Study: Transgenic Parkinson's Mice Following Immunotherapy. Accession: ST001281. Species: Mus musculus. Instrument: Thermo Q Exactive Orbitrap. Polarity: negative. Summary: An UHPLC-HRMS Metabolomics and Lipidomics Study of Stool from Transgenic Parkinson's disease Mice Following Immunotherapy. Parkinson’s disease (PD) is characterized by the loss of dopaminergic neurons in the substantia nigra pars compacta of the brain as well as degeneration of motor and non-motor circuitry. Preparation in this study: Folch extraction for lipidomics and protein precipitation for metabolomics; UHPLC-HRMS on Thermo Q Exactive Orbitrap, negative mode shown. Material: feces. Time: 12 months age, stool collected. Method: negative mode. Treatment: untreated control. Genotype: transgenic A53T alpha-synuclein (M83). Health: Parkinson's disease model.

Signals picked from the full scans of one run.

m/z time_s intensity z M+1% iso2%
248.996 206 3.1e4 - - -
212.939 206 2.1e4 - - -
971.751 206 1.4e4 - - -
1002.763 206 1.3e4 - - -
803.824 206 1.3e4 - - -
1262.757 206 1.3e4 - - -
650.812 207 2.2e4 - - -
1472.736 207 1.4e4 - - -
1092.739 207 1.8e4 - - -
212.929 207 1.3e4 - - -
356.105 207 1.4e4 - - -
248.919 208 3.2e4 - - -
385.020 208 2.2e4 - - -
248.986 208 1.7e4 - - -
226.969 208 1.4e4 - - -
520.878 209 2.6e4 - - -
212.878 209 2.1e4 - - -
248.928 209 1.7e4 - - -
514.934 210 2.2e4 - - -
212.897 210 2.0e4 - - -
384.851 210 1.7e4 - - -
520.857 210 1.5e4 - - -
326.188 210 1.4e4 - - -
1036.800 210 1.4e4 - - -
656.776 210 1.3e4 - - -
248.989 210 1.6e4 - - -
828.769 212 1.4e4 - - -
403.306 212 1.3e4 - - -
248.909 212 1.8e4 - - -
248.916 212 2.0e4 - - -
464.879 212 1.3e4 - - -
402.302 213 4.6e4 - - -
384.825 213 3.0e4 - - -
212.897 213 1.9e4 - - -
249.012 213 1.8e4 - - -
884.786 213 1.5e4 - - -
1056.795 214 1.4e4 - - -
686.840 214 1.3e4 - - -
212.896 214 1.6e4 - - -
212.922 216 4.2e4 - - -
